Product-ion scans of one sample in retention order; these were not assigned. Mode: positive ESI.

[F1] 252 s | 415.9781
#m/z | RA
97.8963 | 225
168.0443 | 843
205.0886 | 463
233.0837 | 1914
243.0688 | 256
246.7236 | 250
258.2802 | 215
260.0705 | 1155
261.0787 | 2761
288.0657 | 1675
289.0737 | 702
387.9841 | 313
393.4357 | 244
415.9779 | 9999

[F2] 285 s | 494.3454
#m/z | RA
391.2817 | 1980
407.2765 | 9999
494.3448 | 4567

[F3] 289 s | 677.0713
#m/z | RA
242.0040 | 1882
251.0065 | 898
375.0084 | 620
375.0477 | 499
393.0558 | 2885
417.0567 | 1043
418.0642 | 7846
436.0748 | 9999
450.0509 | 431
579.0333 | 646

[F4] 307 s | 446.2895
#m/z | RA
88.8604 | 104
107.9151 | 92
133.0654 | 117
149.1914 | 107
174.0387 | 1180
186.0385 | 309
263.9564 | 123
410.4699 | 115
446.2893 | 9999

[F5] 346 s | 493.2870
#m/z | RA
97.0284 | 9999
194.9996 | 2517
237.0097 | 1288
493.2864 | 7270

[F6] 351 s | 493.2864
#m/z | RA
97.0284 | 9999
104.9681 | 504
164.9891 | 512
194.9997 | 2751
237.0100 | 1564
493.2865 | 7670

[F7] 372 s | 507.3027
#m/z | RA
97.0284 | 9999
164.9889 | 660
194.9997 | 2400
237.0099 | 1565
507.3020 | 8149

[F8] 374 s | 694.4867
#m/z | RA
120.8818 | 663
140.0679 | 4648
182.1168 | 599
193.0679 | 603
305.0285 | 595
371.3238 | 597
470.2875 | 603
573.4122 | 9999
577.4044 | 1590
591.4249 | 4531
607.4185 | 2257
694.4895 | 3432

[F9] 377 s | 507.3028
#m/z | RA
97.0284 | 9999
164.9893 | 443
194.9996 | 2614
237.0105 | 1295
507.3020 | 7773

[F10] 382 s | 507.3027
#m/z | RA
97.0284 | 9999
164.9888 | 481
194.9996 | 2436
237.0099 | 1449
507.3022 | 8105

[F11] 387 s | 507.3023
#m/z | RA
97.0284 | 9999
104.9679 | 517
164.9893 | 617
194.9996 | 2763
237.0101 | 1753
507.3024 | 8798

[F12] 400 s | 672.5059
#m/z | RA
117.0781 | 876
144.1018 | 748
162.1123 | 1675
218.1387 | 1077
236.1492 | 1686
260.1487 | 1478
274.1643 | 723
276.1416 | 513
278.1594 | 897
290.1605 | 1482
332.1685 | 712
390.2484 | 579
470.3086 | 776
474.4697 | 478
482.3817 | 545
508.7171 | 465
541.4005 | 853
554.4033 | 1525
582.4357 | 550
654.4952 | 667
672.5056 | 9999

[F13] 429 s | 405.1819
#m/z | RA
326.1726 | 2678
343.1752 | 9999
344.1823 | 539
405.1808 | 4152

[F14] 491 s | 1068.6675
#m/z | RA
95.0854 | 550
109.1012 | 474
244.2282 | 1210
306.3156 | 2152
324.3253 | 2390
532.5077 | 924
550.5192 | 9999
568.5309 | 4655
726.5504 | 557

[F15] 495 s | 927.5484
#m/z | RA
183.8280 | 476
195.9317 | 443
282.1481 | 449
502.0991 | 493
529.2068 | 984
571.2188 | 9999
589.2307 | 1318
617.2189 | 904
631.2401 | 1223
649.2471 | 3134

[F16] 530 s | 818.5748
#m/z | RA
98.0861 | 406
100.8787 | 522
140.0683 | 672
221.2660 | 422
347.2197 | 5063
451.8137 | 552
459.2725 | 702
546.6422 | 530
673.5035 | 853
697.4992 | 9999
701.4946 | 2021
731.5040 | 1940
751.8268 | 504
818.5715 | 1008

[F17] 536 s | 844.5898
#m/z | RA
140.0681 | 402
347.2192 | 5737
387.2505 | 702
441.2612 | 518
459.2718 | 1026
699.5163 | 1256
723.5164 | 9999
727.5114 | 1689
741.5245 | 413
757.5219 | 1937
844.5894 | 865

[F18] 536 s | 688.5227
#m/z | RA
137.0686 | 2114
183.0924 | 381
334.2353 | 904
414.4782 | 397
430.3040 | 948
431.2875 | 682
530.1041 | 360
574.4442 | 7612
670.5063 | 439
688.5235 | 9999

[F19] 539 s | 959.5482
#m/z | RA
95.0057 | 537
220.1287 | 496
221.8699 | 485
227.7618 | 532
341.0070 | 511
341.0551 | 482
384.0503 | 493
444.2140 | 1889
563.2112 | 1772
579.2109 | 1008
589.1911 | 4318
607.2017 | 8681
621.2161 | 1830
639.1301 | 737
639.2303 | 9999
649.2280 | 793
681.2413 | 1914
681.3440 | 837
814.1246 | 561

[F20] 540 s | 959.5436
#m/z | RA
162.1234 | 536
189.0029 | 494
262.1813 | 583
399.1455 | 706
426.2011 | 720
444.2144 | 2776
469.5072 | 716
507.2197 | 1061
512.8696 | 576
563.2106 | 1745
589.1928 | 5776
607.2041 | 8666
621.2176 | 1825
639.2297 | 9999
649.2369 | 834
681.2379 | 2722
681.3455 | 950
804.6312 | 700
877.1701 | 725
942.8533 | 723

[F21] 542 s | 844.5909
#m/z | RA
140.0677 | 471
184.0741 | 582
347.2193 | 4135
440.2957 | 425
441.2616 | 722
459.2722 | 794
554.5480 | 408
699.5178 | 1499
723.5165 | 9999
727.5114 | 1841
741.5168 | 475
757.5190 | 1527
844.5845 | 833

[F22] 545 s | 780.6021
#m/z | RA
95.0856 | 557
144.1016 | 1014
165.1276 | 404
184.0726 | 441
236.1490 | 7778
456.3679 | 801
474.3775 | 1251
506.3472 | 1367
524.3600 | 2566
762.5873 | 9999
780.5991 | 738

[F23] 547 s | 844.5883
#m/z | RA
85.9271 | 437
122.9400 | 525
140.0681 | 2531
184.0728 | 1194
208.1418 | 655
245.9225 | 517
289.2155 | 721
309.3542 | 480
329.2084 | 1673
347.2175 | 1308
351.7293 | 483
361.9510 | 491
377.3075 | 526
521.4039 | 560
723.5170 | 9999
727.5090 | 2311
741.5273 | 3264
757.5179 | 3257
844.5870 | 3215

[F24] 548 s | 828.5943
#m/z | RA
113.0599 | 502
184.0736 | 487
347.2191 | 3723
459.2742 | 449
587.4266 | 709
741.5269 | 9999
828.5953 | 1183

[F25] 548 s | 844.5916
#m/z | RA
95.0856 | 461
140.0680 | 2361
289.2156 | 726
290.2188 | 546
329.2084 | 2264
339.2877 | 442
347.2186 | 773
441.2611 | 548
459.2717 | 747
647.5127 | 543
705.5036 | 532
723.5161 | 9999
727.5146 | 2195
741.5270 | 2917
757.5226 | 1734
844.5886 | 1638

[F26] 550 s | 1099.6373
#m/z | RA
85.0283 | 1590
91.0388 | 1171
97.0284 | 2137
263.7492 | 708
294.8239 | 641
313.2732 | 671
336.6642 | 648
347.0934 | 691
405.1355 | 887
438.3627 | 815
466.7207 | 790
497.3077 | 1384
509.1460 | 1432
659.3589 | 960
821.4183 | 2357
843.3862 | 771
1099.6403 | 9999

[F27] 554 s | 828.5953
#m/z | RA
347.2194 | 3320
459.2710 | 689
587.4269 | 680
741.5267 | 9999
828.5955 | 1376

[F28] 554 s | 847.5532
#m/z | RA
140.9478 | 511
347.2173 | 3598
565.2928 | 1133
578.4187 | 719
847.5513 | 9999

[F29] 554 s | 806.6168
#m/z | RA
144.1018 | 1710
162.1124 | 471
236.1492 | 9999
285.2426 | 604
289.2162 | 518
482.3835 | 1415
500.3941 | 2724
506.3474 | 1221
524.3577 | 2534
788.6025 | 9804

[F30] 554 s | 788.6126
#m/z | RA
104.9922 | 801
119.0078 | 547
144.1018 | 1235
160.9817 | 845
184.0732 | 3332
236.1490 | 9999
289.2180 | 684
412.4929 | 679
482.3834 | 1315
500.3962 | 1885
506.3521 | 1077
518.0546 | 635
524.3574 | 3020
622.6512 | 591
701.5673 | 1492
770.5170 | 859
788.6049 | 9003

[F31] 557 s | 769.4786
#m/z | RA
81.0701 | 618
90.9585 | 487
161.9515 | 528
172.2211 | 469
180.0493 | 515
292.3527 | 512
491.2608 | 1763
519.2939 | 1212
769.4840 | 9999

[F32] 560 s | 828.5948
#m/z | RA
113.0597 | 491
184.0736 | 2387
329.2086 | 1232
347.2193 | 1455
692.4496 | 451
723.5139 | 483
725.5315 | 793
741.5272 | 9999
769.5210 | 709
828.5972 | 2798

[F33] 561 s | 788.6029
#m/z | RA
144.1019 | 1487
162.1123 | 446
165.1273 | 358
184.0729 | 673
236.1491 | 7939
289.2160 | 405
482.3848 | 850
500.3955 | 1160
506.3470 | 1232
524.3578 | 3086
788.6040 | 9999

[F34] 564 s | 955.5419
#m/z | RA
513.1773 | 7021
523.1559 | 4209
550.1788 | 732
551.1938 | 548
555.1871 | 9999
567.1869 | 423
572.1906 | 4587
573.1973 | 590
595.1808 | 565
609.1960 | 830
627.2081 | 8603
645.2181 | 4802
677.2442 | 1499

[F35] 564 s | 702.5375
#m/z | RA
96.0264 | 322
137.0685 | 2355
173.8642 | 353
184.0726 | 696
305.7791 | 325
329.3303 | 422
348.2506 | 759
444.3172 | 506
445.3052 | 544
462.3310 | 422
522.2203 | 455
588.4591 | 6313
609.2112 | 407
630.8762 | 477
684.5290 | 619
702.5392 | 9999

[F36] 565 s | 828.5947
#m/z | RA
86.0964 | 791
91.8703 | 491
184.0730 | 4975
329.2075 | 809
723.5106 | 752
725.5330 | 680
741.5270 | 9999
769.5140 | 1030
828.5994 | 3249

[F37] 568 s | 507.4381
#m/z | RA
97.0284 | 1405
237.0106 | 368
326.7838 | 350
507.4375 | 9999

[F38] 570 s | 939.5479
#m/z | RA
497.1813 | 1557
556.1121 | 708
556.1954 | 9999
569.2023 | 1179
587.2111 | 455
597.1964 | 1153
629.2244 | 9955
661.2509 | 2524

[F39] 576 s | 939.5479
#m/z | RA
497.1816 | 1700
556.1950 | 9999
569.2028 | 882
629.2242 | 6996

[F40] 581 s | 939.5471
#m/z | RA
497.1818 | 1565
556.1951 | 9999
569.2038 | 669
629.2244 | 6196

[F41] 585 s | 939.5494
#m/z | RA
497.1821 | 1406
556.1951 | 9999
569.2031 | 465
629.2242 | 6391
661.2496 | 566

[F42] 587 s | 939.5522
#m/z | RA
497.1821 | 1805
556.1953 | 9999
569.2048 | 545
629.2244 | 7109
661.2487 | 491

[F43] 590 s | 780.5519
#m/z | RA
104.1067 | 1337
161.1356 | 545
184.0736 | 679
219.7875 | 575
239.9828 | 531
252.1442 | 1380
278.9214 | 600
520.2409 | 661
525.1929 | 644
590.5175 | 1449
604.5236 | 1248
780.5453 | 9999

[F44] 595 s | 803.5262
#m/z | RA
85.0281 | 761
176.9978 | 531
185.0436 | 608
313.2711 | 680
387.1938 | 667
497.3068 | 3857
547.2843 | 1238
622.5868 | 656
739.2207 | 622
774.5797 | 610
803.5240 | 9999

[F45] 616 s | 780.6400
#m/z | RA
81.0699 | 476
91.8641 | 411
144.1023 | 1155
236.1492 | 7128
480.3686 | 1133
482.3835 | 1242
498.3773 | 1872
500.3954 | 2595
762.6244 | 9999
780.6470 | 543

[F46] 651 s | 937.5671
#m/z | RA
297.1592 | 704
298.1672 | 402
529.2466 | 2002
557.2389 | 1052
585.2352 | 1573
589.2674 | 558
617.2606 | 9999
895.5526 | 922

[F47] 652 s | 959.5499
#m/z | RA
502.2002 | 934
523.2349 | 1257
527.2054 | 572
545.2159 | 9999
563.2254 | 1107
567.2261 | 748
589.2042 | 672
599.2509 | 1273
605.2377 | 2130
649.2263 | 6337
681.2533 | 2846
854.1164 | 462
959.5450 | 2749

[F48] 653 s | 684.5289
#m/z | RA
81.0700 | 221
115.0862 | 223
127.8426 | 202
430.3038 | 1750
444.3197 | 4963
671.5421 | 240
684.5286 | 9999

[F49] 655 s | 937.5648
#m/z | RA
145.1103 | 448
166.2087 | 572
173.0460 | 496
235.0701 | 459
295.1251 | 544
298.1671 | 615
388.8391 | 503
456.2162 | 604
529.2441 | 1280
544.2261 | 731
557.2419 | 686
585.2321 | 1266
589.2662 | 899
617.2604 | 9999
739.7558 | 538
892.0470 | 594
895.5544 | 1483

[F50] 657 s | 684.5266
#m/z | RA
95.0853 | 351
99.0488 | 245
163.0472 | 258
399.0140 | 269
430.3039 | 5371
444.3195 | 1837
468.0577 | 276
684.5289 | 9999

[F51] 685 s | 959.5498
#m/z | RA
320.9714 | 741
352.8058 | 634
527.2047 | 1199
545.2167 | 4711
577.2412 | 2048
621.2309 | 9999
649.2297 | 3313
911.6370 | 617
927.5220 | 2370

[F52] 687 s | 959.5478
#m/z | RA
223.7404 | 414
527.2039 | 666
545.2164 | 4924
550.1043 | 497
564.0826 | 453
577.2440 | 1528
621.2327 | 9999
649.2285 | 2844
822.1876 | 406
927.5208 | 2138

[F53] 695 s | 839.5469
#m/z | RA
94.0260 | 475
95.0856 | 603
202.2061 | 493
205.7965 | 521
387.4748 | 684
415.0579 | 521
479.2426 | 2127
493.2593 | 1647
521.2909 | 917
523.2708 | 3620
534.2669 | 653
542.9173 | 581
549.2852 | 5727
566.2892 | 5039
567.2959 | 8305
839.5444 | 9999

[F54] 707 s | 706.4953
#m/z | RA
327.0779 | 1356
383.1405 | 2754
439.2032 | 5859
495.2656 | 9999
551.3283 | 4982
607.3911 | 5112
663.4526 | 3569

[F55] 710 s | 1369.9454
#m/z | RA
327.0764 | 739
383.1405 | 2020
384.1463 | 796
439.2020 | 5136
440.2066 | 1651
495.2667 | 9999
496.2703 | 4689
532.5637 | 526
551.3273 | 4218
552.3295 | 3564
607.3915 | 5156
608.3946 | 3833
663.4543 | 6703
664.4570 | 5620

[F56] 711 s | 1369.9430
#m/z | RA
163.1049 | 661
327.0776 | 785
383.1416 | 1152
439.2003 | 4714
440.2062 | 2262
495.2663 | 9999
496.2706 | 4467
551.3287 | 5668
552.3307 | 3423
607.3909 | 4069
608.3951 | 3820
663.4507 | 6279
664.4555 | 5947

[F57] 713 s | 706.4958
#m/z | RA
327.0790 | 1183
383.1409 | 2734
439.2033 | 5473
495.2659 | 9999
551.3288 | 4287
607.3907 | 4482
663.4543 | 3022

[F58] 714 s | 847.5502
#m/z | RA
103.8932 | 415
429.1808 | 452
497.3084 | 1533
523.3234 | 1169
779.5635 | 9999

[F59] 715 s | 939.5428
#m/z | RA
175.8065 | 518
263.0147 | 474
296.3454 | 510
376.4563 | 500
431.6938 | 498
469.1885 | 1432
501.2156 | 1493
515.9041 | 578
523.1940 | 1011
524.2002 | 2052
541.2085 | 1495
542.2097 | 2070
555.1796 | 551
573.2252 | 2300
574.2424 | 9999
601.2298 | 718
660.2399 | 1415
661.2437 | 2090
852.5253 | 998

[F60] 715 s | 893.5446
#m/z | RA
481.1858 | 987
482.1885 | 1648
539.2414 | 9999
555.2238 | 954
583.2166 | 436
614.2405 | 2125
615.2418 | 3889
893.5566 | 948

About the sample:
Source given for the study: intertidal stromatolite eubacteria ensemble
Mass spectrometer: Q Exactive
Preparation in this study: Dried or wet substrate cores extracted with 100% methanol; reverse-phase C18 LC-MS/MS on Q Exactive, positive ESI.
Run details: setting: Lower of pool; core depth: top; method: C18 reverse phase, positive ESI, Q Exactive; time: day 1; material: stromatolite substrate core; extract: methanol (100%)
Data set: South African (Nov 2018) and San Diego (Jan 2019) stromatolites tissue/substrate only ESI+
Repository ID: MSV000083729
